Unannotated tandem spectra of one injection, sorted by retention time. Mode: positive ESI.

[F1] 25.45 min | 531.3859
531.3881;999 | 90.9768;125 | 226.9510;86 | 529.4629;69 | 431.3453;65 | 104.9927;64 | 158.9623;62 | 209.1202;60 | 460.4004;52 | 158.0961;49 | 515.4113;48 | 89.0620;45 | 277.0574;45 | 489.4094;45 | 529.4017;45 | 529.4401;44 | 196.1075;42 | 98.0331;41

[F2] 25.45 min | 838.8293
90.9767;999 | 226.9519;471 | 362.9264;315 | 430.9146;251 | 158.9648;221 | 294.9394;86 | 395.0623;70 | 58.0731;61 | 148.0861;53 | 363.0022;52 | 285.1700;49 | 301.6768;49 | 364.9222;45 | 371.2326;45 | 92.9798;44 | 232.0890;44 | 836.5687;44 | 292.9311;42

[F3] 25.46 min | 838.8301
226.9503;999 | 90.9763;857 | 430.9144;551 | 362.9251;507 | 158.9652;323 | 174.1281;162 | 294.9306;145 | 157.1205;137 | 459.2908;120 | 508.4268;113 | 812.1660;103 | 796.5994;100 | 161.0264;98 | 292.9234;95 | 92.9808;91 | 498.9020;91 | 204.0726;88 | 836.7898;76

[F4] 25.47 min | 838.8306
226.9514;999 | 90.9772;548 | 362.9263;470 | 430.9121;260 | 158.9652;188 | 57.0684;118 | 294.9394;103 | 363.9305;103 | 320.8651;80 | 129.9880;65 | 836.7486;63 | 58.0725;62 | 128.9531;62 | 174.1270;57 | 332.1268;57 | 410.2803;57 | 836.6989;57 | 265.9604;55

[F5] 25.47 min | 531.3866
531.3844;999 | 90.9766;196 | 158.9661;186 | 226.9507;125 | 83.0482;70 | 304.2046;70 | 131.0677;67 | 212.1366;67 | 214.1043;64 | 264.1725;64 | 148.1102;62 | 350.1878;60 | 174.1310;58 | 182.0932;58 | 208.1094;58 | 529.4384;53 | 171.0885;50 | 278.1876;48

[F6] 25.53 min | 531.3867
531.3860;999 | 90.9766;95 | 489.4070;80 | 86.0953;71 | 261.1417;71 | 211.1378;66 | 174.1295;63 | 191.0186;62 | 57.0693;59 | 235.1326;59 | 219.9241;57 | 416.3944;57 | 226.9514;56 | 310.2474;56 | 477.7876;54 | 224.1417;51 | 347.2553;48 | 529.5615;48

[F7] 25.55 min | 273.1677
273.1675;999 | 159.0683;141 | 130.0648;106 | 174.0776;104 | 172.0739;82 | 131.9621;75 | 106.9689;71 | 118.9727;71 | 67.0520;68 | 118.0684;64 | 160.0753;58 | 190.9987;58 | 258.1253;53 | 104.0488;49 | 215.0961;49 | 173.0786;46 | 218.9888;42 | 72.0796;40

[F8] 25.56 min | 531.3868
531.3848;999 | 90.9753;83 | 174.1303;81 | 235.1372;81 | 185.0722;72 | 258.9604;62 | 529.4666;62 | 101.0710;53 | 237.1497;51 | 178.0804;49 | 191.0769;49 | 251.1159;49 | 471.3927;46 | 327.1140;44 | 474.4065;44 | 172.1070;42 | 224.9510;42 | 184.1137;39

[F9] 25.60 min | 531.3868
531.3868;999 | 84.0799;69 | 236.1439;64 | 158.0961;62 | 134.0189;56 | 377.7589;53 | 249.1497;52 | 64.9765;48 | 179.0861;44 | 221.1227;44 | 195.1036;43 | 210.1278;43 | 267.1922;43 | 451.7821;42 | 107.0484;40 | 255.1969;40 | 350.2037;39 | 290.1517;38

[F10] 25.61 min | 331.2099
331.2092;999 | 286.1449;119 | 316.2064;83 | 115.0537;68 | 161.0977;68 | 209.1227;64 | 192.0275;62 | 155.0843;57 | 229.0829;57 | 299.1530;51 | 301.1701;49 | 284.2567;38 | 128.9531;36 | 163.8780;36 | 109.1014;34

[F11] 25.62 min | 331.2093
331.2110;999 | 195.1214;127 | 131.0710;104 | 205.0811;89 | 230.0852;89 | 261.1531;87 | 62.9805;85 | 273.1318;85 | 209.1155;75 | 285.1369;75 | 151.1112;73 | 285.2607;73 | 109.1011;71 | 315.1818;71 | 117.0560;66 | 184.1100;66 | 301.1687;66 | 160.1104;62

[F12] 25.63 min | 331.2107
331.2101;999 | 156.9553;109 | 262.1391;93 | 158.0949;90 | 174.1309;86 | 153.1075;82 | 145.0896;72 | 223.1001;70 | 194.1182;64 | 198.1274;63 | 260.1459;54 | 272.1284;54 | 173.0220;50 | 300.1590;50 | 263.0503;48 | 157.0911;45 | 238.1587;45 | 107.0858;39

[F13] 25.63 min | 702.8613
226.9522;999 | 90.9768;778 | 158.9646;223 | 294.9381;191 | 362.9276;133 | 292.9309;99 | 224.9383;78 | 151.1395;55 | 335.2019;55 | 184.1101;53 | 700.6694;53 | 594.5923;45 | 362.2857;44 | 700.7885;43 | 239.1691;42 | 181.0833;40 | 633.4596;40 | 700.6461;40

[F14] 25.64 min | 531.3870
531.3860;999 | 185.1210;98 | 226.9521;93 | 158.9639;69 | 90.9766;66 | 59.0599;58 | 136.9689;58 | 95.0872;52 | 144.0810;50 | 193.0061;46 | 89.0580;45 | 260.1283;44 | 261.0662;43 | 196.1123;42 | 228.1731;42 | 122.0961;41 | 474.4326;41 | 158.0985;40

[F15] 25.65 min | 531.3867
531.3865;999 | 158.9642;181 | 144.0821;91 | 90.9821;88 | 224.1432;88 | 210.1302;83 | 149.1117;78 | 529.4539;76 | 499.2871;75 | 134.0969;73 | 346.2348;71 | 167.0732;65 | 337.2629;65 | 242.1865;61 | 226.9536;60 | 135.0064;58 | 204.0565;53 | 345.3316;51

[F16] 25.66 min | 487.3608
487.3598;999 | 165.1113;116 | 81.0183;107 | 194.1149;95 | 90.9767;57 | 129.9874;52 | 195.1147;50 | 120.0828;47 | 217.0081;45 | 291.2183;45 | 332.2356;44 | 485.4066;44 | 149.0200;42 | 282.9778;42 | 384.1745;41 | 218.0948;39 | 156.9729;38 | 216.9175;38

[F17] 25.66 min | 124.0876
124.0872;999 | 64.9278;148 | 83.0596;143 | 79.0402;116 | 105.9520;109 | 55.0531;70 | 59.0613;70 | 80.0492;58 | 94.0647;58 | 82.0644;56 | 106.9038;56 | 107.0869;53

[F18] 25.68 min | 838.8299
226.9513;999 | 90.9766;918 | 158.9638;420 | 430.9138;314 | 362.9277;309 | 294.9389;215 | 156.9566;199 | 298.0195;102 | 81.0298;96 | 805.0853;96 | 356.3264;90 | 836.2298;90 | 492.0715;88 | 802.5190;84 | 393.3577;76 | 174.1253;74 | 237.1082;72 | 300.0754;72

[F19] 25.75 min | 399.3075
399.3078;999 | 81.0201;205 | 198.1246;80 | 397.3738;65 | 194.1137;54 | 335.1734;53 | 121.0499;49 | 236.1297;49 | 265.1794;49 | 244.1432;44 | 123.0674;41 | 135.0011;41 | 211.0804;41 | 150.0897;38 | 237.1280;38 | 369.8420;38 | 289.0636;34 | 282.1350;33

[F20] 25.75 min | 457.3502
457.3491;999 | 101.0716;173 | 321.1672;104 | 134.0935;88 | 164.0973;73 | 60.0434;71 | 179.0880;71 | 215.1203;69 | 158.9661;67 | 129.0688;63 | 275.1657;63 | 330.2191;61 | 83.0625;60 | 178.0662;60 | 350.1158;60 | 297.1367;48 | 400.3938;48 | 160.1110;46

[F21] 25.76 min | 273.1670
273.1679;999 | 159.0670;149 | 186.0902;110 | 174.1272;95 | 172.0779;81 | 179.1049;78 | 103.9530;67 | 153.0902;67 | 131.0676;57 | 221.1148;53 | 103.0137;51 | 130.0644;51 | 237.1497;44 | 147.1146;42 | 79.0527;37 | 243.1041;37 | 172.9879;34 | 188.9839;30

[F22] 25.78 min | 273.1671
273.1689;999 | 159.0679;366 | 172.0767;202 | 62.9807;158 | 106.0681;146 | 203.1156;114 | 160.0687;111 | 173.0758;103 | 243.0973;103 | 143.0718;100 | 258.1272;97 | 177.9671;91 | 199.1364;73 | 121.9706;70 | 155.9615;67 | 146.0633;62 | 162.9914;56 | 130.9688;44

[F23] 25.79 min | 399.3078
399.3074;999 | 87.0432;124 | 213.1075;117 | 157.0868;107 | 198.1295;97 | 192.0997;92 | 171.1049;89 | 70.0638;87 | 101.0710;87 | 158.9643;82 | 194.1177;82 | 211.1103;82 | 69.0450;74 | 108.0443;72 | 242.1518;72 | 247.0546;72 | 83.0839;69 | 95.0320;67

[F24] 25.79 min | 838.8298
226.9515;999 | 90.9767;995 | 430.9118;302 | 362.9256;219 | 294.9396;146 | 387.1870;110 | 97.0917;95 | 363.9282;89 | 498.9140;87 | 57.0712;85 | 836.6478;73 | 92.0627;71 | 131.0710;71 | 129.9858;69 | 174.1269;65 | 235.0883;63 | 283.0497;63 | 836.8422;63

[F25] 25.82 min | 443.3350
443.3337;999 | 101.0710;57 | 83.0598;48 | 218.0982;42 | 141.0954;39 | 189.1364;39 | 289.0241;36 | 221.1199;34 | 381.2586;33 | 318.2241;31 | 428.3322;31 | 108.0807;30 | 183.0992;27 | 309.0896;26 | 441.4344;26 | 135.0057;25 | 301.1804;25 | 316.2082;25

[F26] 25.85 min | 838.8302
226.9510;999 | 90.9771;653 | 362.9253;484 | 430.9105;293 | 294.9361;130 | 197.1234;120 | 158.9632;116 | 142.9365;106 | 250.1596;92 | 174.1290;83 | 112.1137;75 | 158.0921;73 | 498.9084;73 | 677.6152;73 | 112.0480;69 | 298.1647;67 | 387.1962;67 | 624.5466;67

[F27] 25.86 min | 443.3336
443.3344;999 | 226.9497;108 | 375.2140;66 | 137.0403;56 | 97.1017;52 | 107.0854;50 | 90.9776;47 | 276.1758;47 | 174.1309;43 | 261.1294;43 | 179.1889;36 | 239.1640;36 | 319.2202;36 | 385.2737;35 | 238.1637;31

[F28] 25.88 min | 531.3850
531.3851;999 | 90.9781;127 | 222.1258;93 | 158.9629;89 | 212.1409;72 | 117.0708;68 | 346.2521;68 | 185.0709;66 | 256.2043;63 | 237.1486;61 | 145.0885;60 | 151.1050;58 | 529.4101;58 | 174.1287;56 | 199.1331;56 | 280.2015;56 | 211.1325;55 | 529.4501;53

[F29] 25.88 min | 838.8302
226.9508;999 | 90.9762;917 | 362.9270;379 | 430.9099;289 | 158.9637;257 | 294.9403;177 | 174.1279;108 | 837.0547;76 | 71.0864;74 | 316.1868;72 | 62.9805;67 | 81.0299;67 | 307.1284;66 | 325.0389;61 | 432.9805;59 | 384.3733;55 | 240.1667;52 | 387.1712;52

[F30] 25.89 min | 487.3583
487.3600;999 | 81.0182;256 | 165.1115;153 | 216.9230;147 | 485.3779;100 | 80.9471;89 | 194.1148;81 | 69.0676;79 | 175.0348;74 | 164.1021;70 | 239.0990;66 | 172.0443;65 | 472.8679;63 | 322.2514;62 | 212.1410;60 | 237.1422;58 | 195.1195;54 | 259.2288;54

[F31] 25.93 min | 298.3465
298.3466;999 | 74.0955;272 | 172.0752;89 | 184.0769;89 | 90.9790;87 | 131.0711;84 | 225.0759;80 | 72.0797;78 | 145.0521;78 | 46.0639;76 | 55.0566;76 | 169.0466;68 | 58.0645;66 | 145.0846;54 | 232.0970;37

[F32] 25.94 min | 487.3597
487.3600;999 | 165.1106;204 | 80.9467;151 | 194.1164;94 | 164.1032;81 | 217.0425;75 | 150.0880;69 | 81.0182;58 | 124.0832;58 | 170.0994;49 | 216.1790;47 | 90.9777;46 | 283.9758;43 | 107.0693;42 | 147.0033;39 | 306.1658;38 | 166.1170;33 | 210.1099;32

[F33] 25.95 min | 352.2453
81.0182;999 | 194.1154;915 | 150.0874;319 | 165.1141;264 | 192.1003;255 | 94.0269;228 | 90.9767;217 | 95.0333;147 | 210.1158;145 | 123.0398;138 | 181.0833;122 | 216.9236;93 | 293.1711;77 | 105.0067;68 | 123.0740;66 | 136.0766;66 | 122.0568;63 | 122.0681;63

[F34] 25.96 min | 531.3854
531.3852;999 | 418.3463;150 | 141.0695;134 | 182.0995;130 | 268.1121;118 | 226.9566;115 | 227.9511;115 | 405.3417;115 | 101.0717;111 | 212.1431;108 | 261.0718;108 | 133.1027;105 | 208.1128;105 | 174.1277;102 | 184.1120;102 | 304.1753;102 | 159.1032;99 | 198.1279;99

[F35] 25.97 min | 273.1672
273.1667;999 | 159.0668;281 | 172.9884;84 | 146.0602;80 | 177.9660;77 | 207.0997;75 | 79.0528;70 | 151.0892;62 | 62.9805;60 | 158.0570;58 | 190.9862;55 | 130.0645;52 | 131.9624;52 | 197.1320;52 | 121.9659;50 | 106.0472;48 | 172.0742;48 | 172.0959;48

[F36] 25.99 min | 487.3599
487.3593;999 | 194.1154;102 | 80.9469;85 | 90.9763;75 | 165.1109;68 | 101.0699;57 | 216.9239;56 | 68.9944;48 | 191.0748;42 | 276.1757;40 | 451.7412;40 | 119.0888;39 | 107.0870;38 | 226.9559;38 | 193.1087;37 | 149.0180;35 | 232.2134;34 | 233.1166;34

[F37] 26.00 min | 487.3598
487.3606;999 | 165.1124;177 | 158.9657;77 | 81.0183;72 | 73.0273;66 | 226.9491;62 | 119.0088;60 | 90.9769;56 | 124.0879;56 | 144.0832;47 | 276.0815;47 | 330.2194;46 | 282.9386;43 | 184.1105;41 | 173.1093;40 | 194.1107;38 | 121.1005;37 | 150.0897;37

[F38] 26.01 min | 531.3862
531.3881;999 | 90.9788;129 | 158.9636;102 | 186.1252;97 | 226.9498;90 | 184.1146;86 | 101.0685;74 | 203.0815;74 | 73.0276;73 | 210.1318;73 | 64.9787;66 | 287.0880;65 | 290.0981;61 | 491.4318;60 | 266.1856;58 | 465.3264;58 | 387.2858;55 | 237.1863;52

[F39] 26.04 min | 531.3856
531.3856;999 | 158.9635;94 | 174.1284;81 | 203.0807;77 | 90.9764;76 | 135.1156;66 | 257.1765;63 | 251.1620;54 | 529.4538;54 | 224.1433;48 | 502.4446;47 | 276.1729;45 | 488.3072;44 | 71.0840;43 | 430.3494;43 | 265.1770;41 | 454.4038;41 | 275.1578;40

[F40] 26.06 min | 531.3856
531.3844;999 | 158.9608;53 | 79.0530;52 | 306.2204;46 | 416.3391;46 | 127.0367;45 | 329.1635;44 | 83.0854;43 | 397.1619;43 | 90.9774;40 | 431.2283;40 | 378.3085;39 | 355.3242;38 | 124.1112;36 | 208.1113;36 | 346.2548;36 | 261.0740;35 | 301.1190;35

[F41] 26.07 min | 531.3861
531.3863;999 | 203.0801;69 | 62.9818;62 | 90.9772;62 | 294.1272;57 | 238.1589;53 | 262.1594;53 | 358.1967;51 | 464.1934;51 | 143.0827;50 | 190.1033;50 | 218.0984;46 | 266.1918;46 | 339.1965;46 | 226.9509;44 | 251.0733;43 | 283.0499;42 | 379.2234;42

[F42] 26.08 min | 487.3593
487.3602;999 | 194.1151;264 | 165.1128;219 | 81.0192;160 | 158.9628;100 | 150.0859;90 | 306.2397;81 | 226.9523;67 | 175.0340;63 | 160.0770;61 | 166.1145;61 | 485.4371;60 | 82.0218;57 | 191.0751;57 | 261.1505;55 | 447.1495;55 | 148.0327;54 | 80.9512;51

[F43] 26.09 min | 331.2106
331.2125;999 | 171.1043;187 | 157.0884;166 | 285.1379;123 | 273.1347;111 | 123.0798;109 | 301.1694;104 | 45.0328;99 | 194.1168;92 | 106.0693;88 | 263.1467;88 | 184.1100;85 | 229.8692;85 | 124.0846;78 | 259.1233;73 | 115.0535;71 | 300.1650;69 | 226.1783;66

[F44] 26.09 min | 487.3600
487.3601;999 | 165.1117;126 | 226.9503;75 | 282.9918;61 | 485.3736;59 | 230.1970;57 | 194.1144;54 | 204.0811;49 | 210.1095;49 | 216.9219;45 | 133.0900;43 | 315.1200;41 | 202.1562;40 | 182.0992;39 | 196.1214;38 | 239.1618;38 | 278.1907;37 | 81.0172;36

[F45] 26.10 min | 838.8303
90.9769;999 | 226.9507;805 | 158.9648;295 | 430.9120;219 | 362.9297;103 | 186.1225;60 | 294.9405;60 | 836.5557;60 | 189.0961;52 | 184.9810;51 | 174.1289;49 | 804.5822;49 | 467.3150;48 | 699.4623;46 | 792.6116;46 | 175.1298;43 | 227.0296;42 | 158.0980;40

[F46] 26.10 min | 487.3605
487.3605;999 | 194.1154;296 | 80.9488;127 | 81.0182;120 | 165.1133;111 | 210.1108;95 | 90.9754;84 | 216.9220;72 | 158.9662;56 | 67.0142;51 | 437.7521;47 | 187.0581;45 | 221.1205;45 | 412.3647;44 | 68.9959;42 | 196.1103;42 | 94.0283;40 | 281.9901;40

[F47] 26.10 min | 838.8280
90.9767;999 | 226.9542;506 | 362.9272;361 | 158.9646;319 | 430.9146;208 | 837.0785;125 | 227.9561;103 | 154.1894;78 | 294.9475;72 | 101.0726;70 | 233.0718;67 | 224.9409;64 | 361.1738;59 | 462.4121;59 | 123.1174;58 | 770.9998;56 | 426.4089;55 | 434.0281;55

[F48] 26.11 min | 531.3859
531.3860;999 | 158.9641;120 | 90.9760;103 | 276.1703;92 | 172.1125;61 | 228.1760;58 | 156.0827;55 | 384.1984;54 | 191.0339;52 | 201.1858;52 | 402.3945;51 | 293.1279;49 | 90.9878;48 | 198.1297;48 | 211.1310;48 | 226.9528;48 | 82.9429;46 | 401.3015;46

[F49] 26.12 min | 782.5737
782.5740;999 | 735.0258;63 | 306.9418;56 | 298.7437;54 | 234.1739;48 | 762.7412;42 | 90.9773;41 | 307.1887;41 | 307.2663;38 | 232.9088;37 | 511.9736;36 | 359.0713;35 | 151.1227;32 | 304.2779;32 | 238.9538;30 | 197.9757;29 | 268.0783;27 | 672.5411;25

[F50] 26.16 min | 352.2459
81.0179;999 | 194.1169;343 | 165.1132;183 | 150.0897;182 | 94.0269;131 | 136.0726;100 | 195.1191;69 | 108.0400;68 | 210.1123;62 | 90.9784;55 | 122.0568;48 | 164.0187;41

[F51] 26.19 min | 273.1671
273.1678;999 | 159.0686;197 | 120.0438;195 | 172.0741;175 | 130.0625;98 | 145.0241;90 | 59.0598;79 | 187.0708;74 | 127.1113;72 | 147.0621;72 | 203.0776;72 | 92.0616;66 | 132.0843;63 | 131.9643;57 | 185.1664;57 | 162.9892;52 | 191.0058;46 | 160.0799;33

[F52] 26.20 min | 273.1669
273.1687;999 | 172.0761;163 | 159.0684;141 | 130.0641;103 | 121.0743;81 | 118.0687;76 | 120.0434;71 | 160.0727;63 | 122.0104;62 | 153.0264;60 | 258.1228;60 | 62.9818;54 | 101.0729;51 | 131.9602;47 | 162.9924;47 | 205.0513;43 | 144.0443;42 | 191.1072;42

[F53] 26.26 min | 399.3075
399.3068;999 | 81.0178;256 | 159.1025;93 | 183.0378;93 | 106.0646;91 | 90.9756;76 | 158.0956;76 | 373.3189;74 | 74.0956;72 | 96.0066;67 | 82.0133;65 | 353.1747;61 | 369.8448;54 | 102.0679;52 | 210.1073;50 | 142.1209;48 | 261.1081;46 | 158.0724;43

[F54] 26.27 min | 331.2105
331.2115;999 | 301.1688;153 | 263.0524;148 | 74.0957;113 | 168.0836;113 | 157.0886;99 | 229.1076;84 | 129.0889;82 | 316.1894;77 | 91.0535;75 | 128.0602;75 | 261.1526;75 | 163.1150;71 | 194.1263;64 | 299.1557;62 | 285.1329;60 | 249.1171;57 | 135.1011;53

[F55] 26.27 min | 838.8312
90.9768;999 | 226.9521;832 | 362.9274;439 | 430.9119;278 | 174.1275;167 | 158.9639;119 | 363.9322;102 | 244.1121;80 | 742.0056;80 | 57.0713;73 | 227.9598;73 | 294.9406;73 | 242.1961;68 | 132.0795;67 | 91.9805;65 | 360.9152;65 | 498.9055;63 | 805.1150;56

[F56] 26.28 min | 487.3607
487.3616;999 | 81.0181;270 | 165.1142;256 | 80.9477;193 | 158.9664;91 | 150.0873;86 | 194.1156;73 | 216.9230;73 | 190.0667;66 | 210.1091;64 | 101.0686;58 | 90.9771;57 | 94.0634;57 | 226.9512;55 | 229.9839;53 | 375.3057;53 | 199.1345;48 | 232.1129;48

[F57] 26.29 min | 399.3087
399.3076;999 | 81.0173;350 | 210.1117;192 | 165.1147;184 | 194.1239;119 | 101.0683;117 | 128.0525;99 | 175.0549;91 | 186.1291;86 | 192.0835;75 | 81.0733;73 | 302.1904;73 | 203.0751;70 | 343.2115;70 | 109.1009;65 | 355.0588;65 | 226.9635;62 | 263.0862;62

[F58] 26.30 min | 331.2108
331.2106;999 | 158.0953;115 | 182.0997;64 | 132.9865;62 | 194.1139;62 | 316.2099;60 | 172.1104;53 | 104.9942;51 | 109.1011;51 | 118.0671;50 | 215.0283;46 | 258.1243;42 | 287.1531;41 | 174.1291;39 | 315.1918;37 | 171.0960;34 | 301.1786;34 | 111.0459;30

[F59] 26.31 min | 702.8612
226.9513;999 | 90.9768;433 | 362.9261;97 | 294.9370;82 | 700.6746;81 | 158.9654;81 | 227.9551;70

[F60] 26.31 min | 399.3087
399.3090;999 | 81.0180;173 | 209.1020;95 | 109.0537;90 | 136.0754;85 | 198.1362;78 | 369.3392;71 | 82.0206;64 | 108.0411;64 | 122.0609;62 | 67.0520;57 | 101.0711;45 | 299.1880;43 | 331.2228;41 | 387.1864;36 | 366.2186;35 | 264.1349;33 | 351.1864;33

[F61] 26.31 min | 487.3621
487.3597;999 | 194.1160;285 | 165.1139;130 | 90.9768;127 | 81.0180;104 | 485.4087;71 | 94.0266;67 | 226.9503;67 | 107.0694;63 | 101.0730;61 | 210.1073;61 | 350.9899;58 | 197.9730;57 | 136.1190;51 | 175.0569;47 | 214.9090;44 | 275.2290;44 | 164.0053;41

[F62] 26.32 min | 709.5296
709.5312;999 | 84.0902;55 | 46.9854;51 | 377.2483;50 | 174.1228;49 | 707.7295;49 | 381.0844;47 | 343.1711;46 | 674.4889;46 | 707.9559;45 | 331.0373;44 | 232.0874;41 | 226.9473;40 | 667.5972;40 | 102.1313;38 | 233.1130;38 | 495.2578;38 | 117.0914;37

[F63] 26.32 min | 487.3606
487.3604;999 | 194.1154;337 | 158.9633;150 | 165.1106;119 | 216.9252;93 | 81.0168;91 | 90.9785;73 | 190.1291;45 | 148.1107;44 | 122.0557;43 | 166.1168;41 | 80.9466;40 | 108.0823;39 | 136.0733;39 | 160.0787;39 | 160.1085;38 | 132.9854;37 | 149.0185;35

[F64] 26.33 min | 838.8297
90.9767;999 | 226.9513;890 | 362.9271;366 | 158.9639;151 | 430.9128;146 | 294.9401;108 | 162.9967;65 | 57.0715;58 | 382.2373;56 | 128.9557;51 | 836.5688;51 | 102.0995;46 | 364.9306;43 | 446.3690;43 | 174.1310;41 | 292.9399;41 | 432.9218;41 | 198.9556;40

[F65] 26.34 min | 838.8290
90.9764;999 | 226.9513;646 | 430.9113;277 | 362.9249;254 | 174.1278;103 | 97.0979;96 | 95.0889;85 | 294.9380;80 | 582.8887;60 | 300.8924;57 | 276.1730;45 | 363.9250;45 | 228.9559;43 | 191.0273;42 | 284.9593;42 | 431.1853;42 | 499.1863;41 | 668.1142;41

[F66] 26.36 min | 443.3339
443.3335;999 | 83.0627;106 | 216.1720;84 | 90.9791;77 | 102.1264;74 | 307.1509;69 | 320.2344;64 | 170.9712;62 | 274.1614;59 | 315.1814;52 | 272.1412;47 | 200.9786;45 | 314.1187;45 | 441.3166;40 | 99.1177;35 | 123.0400;35 | 355.2214;35 | 235.0637;34

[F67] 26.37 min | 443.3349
443.3340;999 | 90.9764;137 | 57.0691;72 | 370.2372;72 | 69.0687;70 | 171.0084;65 | 188.1441;65 | 102.1269;62 | 123.0399;60 | 161.0778;60 | 197.0786;54 | 91.0566;51 | 107.0709;51 | 203.0285;51 | 217.1835;47 | 261.1325;47 | 154.0663;46 | 255.1191;46

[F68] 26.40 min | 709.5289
709.5286;999 | 232.0936;86 | 90.9766;80 | 129.9875;63 | 663.4240;57 | 279.1835;56 | 279.2023;56 | 102.1300;54 | 259.1436;53 | 501.3907;53 | 231.0707;51 | 167.9925;50 | 707.6212;44 | 707.7240;42 | 301.1752;41 | 428.2353;41 | 220.0795;39 | 226.9516;39

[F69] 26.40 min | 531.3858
531.3857;999 | 226.9494;103 | 136.1105;60 | 81.0707;52 | 250.1592;52 | 105.0472;49 | 212.1433;48 | 446.8090;48 | 236.1273;46 | 232.2164;41 | 90.9759;39 | 529.4179;38 | 224.1389;37 | 416.3306;37 | 474.4099;37 | 529.5549;37 | 304.2024;35 | 101.0711;34

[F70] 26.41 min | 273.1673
273.1682;999 | 172.0755;153 | 159.0661;114 | 162.9934;107 | 131.9623;106 | 155.0605;98 | 158.1016;63 | 190.9990;57 | 257.0712;55 | 227.0229;50 | 190.1183;47 | 135.0042;42 | 186.0095;42 | 214.1588;37 | 130.0662;36 | 120.0440;33 | 178.9827;28 | 186.0968;26

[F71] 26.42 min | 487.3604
487.3604;999 | 194.1151;178 | 165.1139;147 | 150.0884;134 | 81.0186;132 | 158.9632;104 | 210.1136;91 | 164.1066;82 | 460.8946;65 | 80.9479;64 | 90.9764;61 | 292.1921;61 | 184.9812;56 | 257.2442;54 | 123.0413;52 | 108.0411;51 | 192.0965;51 | 94.0278;49

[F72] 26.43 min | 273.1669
273.1668;999 | 159.0684;126 | 130.0657;114 | 62.9782;85 | 172.0753;83 | 173.9759;81 | 116.0506;70 | 160.0396;64 | 227.0252;60 | 158.0622;56 | 174.0881;56 | 59.0602;54 | 172.9917;54 | 160.0765;50 | 187.0972;48 | 109.0697;41 | 133.9606;41 | 103.9543;39

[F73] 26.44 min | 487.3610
487.3595;999 | 194.1155;179 | 165.1121;127 | 216.9225;65 | 158.9632;60 | 251.1200;58 | 254.1944;51 | 150.0861;49 | 145.9579;48 | 72.0798;44 | 210.1096;44 | 352.2552;44 | 166.1226;43 | 180.0977;40 | 81.0682;39 | 364.2849;39 | 421.3083;39 | 135.1030;38

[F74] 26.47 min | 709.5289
709.5273;999 | 707.7233;130 | 177.0495;80 | 242.9236;77 | 297.1210;61 | 685.1539;61 | 164.9188;58 | 213.1031;56 | 189.0547;55 | 232.0916;55 | 690.6746;55 | 689.4842;53 | 707.4768;53 | 174.1289;51 | 204.1417;51 | 287.1513;45 | 90.9790;42 | 575.3982;42

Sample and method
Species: Pseudomonas aeruginosa
Acquired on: timsTOF Pro
Extract: methanol
Time: grown to OD600 about 2
Medium: LB medium
Material: bacterial cell pellet
Method: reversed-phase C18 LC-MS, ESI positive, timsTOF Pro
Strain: isolate ZG8038581181
Data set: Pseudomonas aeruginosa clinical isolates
